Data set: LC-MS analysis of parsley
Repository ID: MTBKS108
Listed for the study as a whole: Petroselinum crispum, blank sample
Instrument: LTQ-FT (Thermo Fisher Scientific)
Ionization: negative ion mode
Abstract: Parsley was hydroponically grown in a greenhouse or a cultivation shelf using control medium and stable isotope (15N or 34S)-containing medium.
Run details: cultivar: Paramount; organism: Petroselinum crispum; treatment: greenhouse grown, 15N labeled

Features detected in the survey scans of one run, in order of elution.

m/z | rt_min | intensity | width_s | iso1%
437.2398 | 55.24 | 2.2e4 | 25 | -
597.2549 | 55.24 | 1.5e4 | 20 | -
875.2619 | 55.24 | 1.2e4 | 39 | 52
313.0718 | 55.34 | 2.3e4 | 17 | -
671.2179 | 55.34 | 2.1e4 | 25 | -
679.3547 | 55.43 | 3.1e4 | 26 | 43
1004.2534 | 55.52 | 4.6e4 | 20 | -
677.1860 | 55.52 | 3.5e4 | 24 | 41
919.3026 | 55.52 | 3.2e4 | 20 | -
687.1938 | 55.52 | 1.9e4 | 20 | -
959.2586 | 55.52 | 1.3e4 | 20 | -
651.1506 | 55.52 | 1.2e4 | 26 | -
817.2097 | 55.52 | 1.1e4 | 26 | -
795.1721 | 55.59 | 3.1e4 | 18 | -
905.3482 | 55.59 | 2.3e4 | 34 | -
531.2806 | 55.67 | 6.8e4 | 20 | 27
781.2946 | 55.67 | 2.9e4 | 17 | -
839.2007 | 55.67 | 2.2e4 | 18 | -
715.0972 | 55.67 | 1.9e4 | 23 | -
637.1516 | 55.67 | 1.6e4 | 23 | -
697.3126 | 55.67 | 1.2e4 | 34 | -
659.2554 | 55.67 | 1.1e4 | 41 | -
1211.2725 | 55.74 | 4.1e4 | 15 | -
713.1491 | 55.74 | 1.6e4 | 15 | -
509.1826 | 55.74 | 1.5e4 | 23 | -
425.1472 | 55.74 | 1.1e4 | 20 | -
571.1830 | 55.79 | 4.3e4 | 26 | -
829.2162 | 55.79 | 2.7e4 | 15 | -
658.0571 | 55.79 | 1.6e4 | 34 | -
1144.2848 | 55.85 | 6.9e4 | 17 | 136
1423.8547 | 55.85 | 6.2e4 | 13 | 89
836.1990 | 55.85 | 5.2e4 | 17 | 88
557.2223 | 55.85 | 3.5e4 | 25 | -
677.3404 | 55.85 | 2.5e4 | 17 | -
595.0849 | 55.85 | 2.2e4 | 26 | -
557.3289 | 55.85 | 1.5e4 | 17 | -
556.9241 | 55.85 | 1.4e4 | 21 | 147
737.1960 | 55.85 | 1.3e4 | 25 | -
557.4492 | 55.85 | 1.0e4 | 17 | -
349.0932 | 55.90 | 1.2e5 | 25 | 15
163.0402 | 55.90 | 1.1e5 | 29 | 12
1115.7680 | 55.90 | 7.9e4 | 18 | -
1394.8306 | 55.90 | 6.5e4 | 17 | -
1169.1912 | 55.90 | 5.4e4 | 17 | -
739.2080 | 55.90 | 3.8e4 | 26 | -
1207.2755 | 55.90 | 3.6e4 | 22 | 58
865.2158 | 55.90 | 3.0e4 | 21 | -
655.1058 | 55.90 | 2.9e4 | 21 | -
1153.2183 | 55.90 | 2.9e4 | 17 | -
111.4281 | 55.90 | 2.4e4 | 21 | -
656.0543 | 55.90 | 2.0e4 | 34 | -
1007.3815 | 55.90 | 1.9e4 | 14 | -
611.0509 | 55.90 | 1.4e4 | 30 | -
641.0833 | 55.90 | 1.2e4 | 19 | -
657.0556 | 55.96 | 4.6e4 | 34 | -
579.1121 | 55.96 | 2.8e4 | 29 | -
556.9545 | 55.96 | 1.6e4 | 25 | -
557.2968 | 55.96 | 1.2e4 | 25 | -
556.8952 | 55.96 | 1.1e4 | 29 | 99
679.3541 | 56.03 | 3.2e4 | 24 | -
957.3003 | 56.09 | 4.1e4 | 24 | -
943.2662 | 56.16 | 1.0e5 | 22 | 53
919.3013 | 56.16 | 6.9e4 | 18 | -
819.2338 | 56.16 | 6.0e4 | 18 | -
533.2036 | 56.16 | 3.0e4 | 18 | -
633.2497 | 56.24 | 2.9e4 | 18 | -
769.2314 | 56.24 | 2.3e4 | 14 | -
591.3362 | 56.24 | 1.4e4 | 60 | -
491.2867 | 56.24 | 1.4e4 | 24 | -
539.7175 | 56.24 | 1.4e4 | 18 | -
829.2195 | 56.33 | 5.9e4 | 21 | 35
1103.2661 | 56.33 | 3.2e4 | 24 | 65
551.6317 | 56.33 | 1.5e4 | 17 | -
487.2568 | 56.33 | 1.1e4 | 17 | -
637.1537 | 56.44 | 6.1e4 | 16 | 25
715.0946 | 56.44 | 3.9e4 | 14 | -
669.0858 | 56.44 | 2.8e4 | 19 | -
269.0458 | 56.44 | 2.0e4 | 121 | -
1285.2651 | 56.50 | 7.6e4 | 19 | 74
1253.3172 | 56.50 | 4.3e4 | 22 | -
614.8121 | 56.50 | 2.5e4 | 19 | -
427.1399 | 56.56 | 1.2e5 | 25 | 30
1232.8330 | 56.56 | 1.0e5 | 16 | -
1263.3783 | 56.56 | 9.8e4 | 16 | -
123.0369 | 56.56 | 8.5e4 | 22 | -
647.2005 | 56.56 | 6.0e4 | 19 | -
615.4109 | 56.56 | 5.0e4 | 22 | -
451.1243 | 56.56 | 4.9e4 | 22 | -
614.9562 | 56.56 | 4.8e4 | 25 | -
675.1924 | 56.60 | 9.2e4 | 22 | 35
713.1437 | 56.60 | 8.0e4 | 25 | -
923.2630 | 56.60 | 5.8e4 | 16 | -
509.1828 | 56.60 | 5.3e4 | 19 | -
615.4863 | 56.60 | 4.3e4 | 28 | -
614.9187 | 56.60 | 3.8e4 | 28 | -
615.5203 | 56.60 | 3.5e4 | 22 | -
615.4475 | 56.60 | 3.4e4 | 22 | -
614.8838 | 56.60 | 3.2e4 | 22 | -
1230.7565 | 56.60 | 2.6e4 | 12 | -
614.8465 | 56.60 | 2.6e4 | 12 | -
191.0564 | 56.60 | 2.3e4 | 131 | -
571.1830 | 56.65 | 7.1e4 | 19 | 55
425.1466 | 56.65 | 4.5e4 | 22 | -
553.1738 | 56.65 | 4.5e4 | 19 | -
1351.3362 | 56.86 | 1.2e5 | 16 | 124
307.0821 | 56.86 | 4.9e4 | 51 | -
557.0275 | 56.97 | 6.3e4 | 37 | 61
350.0953 | 56.97 | 6.2e4 | 36 | -
556.9544 | 56.97 | 4.2e4 | 39 | -
556.8957 | 56.97 | 3.7e4 | 36 | -
557.3287 | 56.97 | 3.2e4 | 36 | -
1121.2686 | 56.97 | 2.8e4 | 29 | -
556.8664 | 56.97 | 2.2e4 | 29 | -
557.2214 | 57.02 | 8.4e4 | 36 | -
1114.8498 | 57.02 | 7.3e4 | 19 | -
223.0616 | 57.02 | 7.0e4 | 29 | -
223.2622 | 57.02 | 5.7e4 | 16 | -
1114.5734 | 57.02 | 4.7e4 | 26 | -
1114.1079 | 57.02 | 4.4e4 | 16 | -
1106.1367 | 57.02 | 4.3e4 | 22 | -
1113.6254 | 57.02 | 2.8e4 | 22 | -
145.0297 | 57.02 | 2.8e4 | 41 | -
552.4988 | 57.07 | 5.9e4 | 19 | -
111.4281 | 57.07 | 5.4e4 | 33 | -
1114.6954 | 57.07 | 5.4e4 | 30 | -
1114.3319 | 57.07 | 4.8e4 | 22 | -
557.4192 | 57.07 | 2.6e4 | 23 | -
111.6290 | 57.07 | 2.1e4 | 20 | -
556.9847 | 57.12 | 6.6e4 | 29 | -
513.2230 | 57.12 | 2.2e4 | 33 | -
513.2636 | 57.12 | 2.1e4 | 23 | -
557.3889 | 57.17 | 2.9e4 | 33 | -
655.1020 | 57.24 | 5.3e4 | 40 | -
1137.2592 | 57.30 | 5.3e4 | 19 | 57
657.0549 | 57.30 | 3.2e4 | 21 | -
675.1938 | 57.36 | 6.3e4 | 15 | -
1154.2285 | 57.36 | 3.2e4 | 19 | -
719.1846 | 57.36 | 3.0e4 | 17 | -
579.1126 | 57.36 | 2.9e4 | 25 | -
617.1774 | 57.42 | 2.4e4 | 77 | -
611.0484 | 57.42 | 2.0e4 | 22 | -
787.2454 | 57.49 | 1.1e5 | 18 | -
979.3237 | 57.58 | 5.8e4 | 15 | -
933.3162 | 57.58 | 4.4e4 | 15 | -
1145.2731 | 57.58 | 1.5e4 | 25 | -
572.1354 | 57.66 | 1.5e5 | 21 | 63
1189.2658 | 57.66 | 1.0e5 | 25 | 61
587.1405 | 57.66 | 7.0e4 | 31 | 30
605.1511 | 57.66 | 6.1e4 | 398 | 26
543.1514 | 57.66 | 3.2e4 | 26 | 34
799.2462 | 57.66 | 2.6e4 | 79 | -
594.1306 | 57.66 | 1.8e4 | 21 | -
801.2016 | 57.74 | 1.4e5 | 21 | 48
571.1455 | 57.74 | 3.1e4 | 25 | -
649.1408 | 57.84 | 6.1e4 | 558 | 33
601.1566 | 57.84 | 2.7e4 | 20 | 64
771.2555 | 57.84 | 1.3e4 | 50 | 27
731.1832 | 57.93 | 4.6e4 | 19 | 38
687.1909 | 57.93 | 2.0e4 | 19 | -
811.2449 | 57.93 | 1.8e4 | 18 | -
437.2398 | 57.93 | 1.5e4 | 13 | -
855.2346 | 57.99 | 9.0e4 | 29 | 49
563.1409 | 57.99 | 1.8e4 | 516 | -
751.2085 | 57.99 | 1.5e4 | 18 | -
833.2487 | 58.06 | 1.2e5 | 24 | 42
789.2599 | 58.06 | 2.6e4 | 20 | -
586.1508 | 58.06 | 2.0e4 | 41 | -
829.2148 | 58.06 | 1.8e4 | 48 | -
589.3234 | 58.06 | 1.1e4 | 30 | -
345.1924 | 58.06 | 1.1e4 | 18 | -
457.1500 | 58.06 | 1.1e4 | 23 | -
925.4798 | 58.22 | 1.4e5 | 22 | -
603.2395 | 58.22 | 7.3e4 | 26 | 34
613.2493 | 58.22 | 3.3e4 | 30 | -
971.4844 | 58.22 | 2.2e4 | 22 | -
861.2400 | 58.22 | 1.5e4 | 20 | -
817.2555 | 58.33 | 5.7e4 | 23 | 40
663.2228 | 58.33 | 3.2e4 | 23 | -
773.2680 | 58.33 | 1.4e4 | 39 | -
895.3059 | 58.43 | 3.1e4 | 34 | 52
577.2858 | 58.43 | 1.1e4 | 35 | -
937.4408 | 58.52 | 5.7e4 | 13 | -
349.0929 | 58.52 | 4.0e4 | 30 | 18
325.0931 | 58.52 | 3.5e4 | 23 | -
427.1397 | 58.52 | 3.3e4 | 23 | -
403.1962 | 58.52 | 2.8e4 | 30 | -
333.1921 | 58.52 | 1.4e4 | 19 | -
357.1918 | 58.59 | 5.8e4 | 22 | 22
307.0824 | 58.59 | 4.1e4 | 23 | -
163.0402 | 58.59 | 3.2e4 | 28 | -
979.3199 | 58.59 | 2.4e4 | 35 | -
873.3120 | 58.59 | 2.0e4 | 18 | -
643.1296 | 58.59 | 1.6e4 | 28 | -
705.2744 | 58.59 | 1.3e4 | 18 | -
315.1816 | 58.59 | 1.2e4 | 22 | -
401.1816 | 58.59 | 1.1e4 | 22 | -
933.3190 | 58.65 | 1.0e5 | 22 | 52
1205.3342 | 58.65 | 6.2e4 | 17 | -
665.2753 | 58.65 | 5.9e4 | 22 | 33
1135.3823 | 58.65 | 2.4e4 | 22 | 57
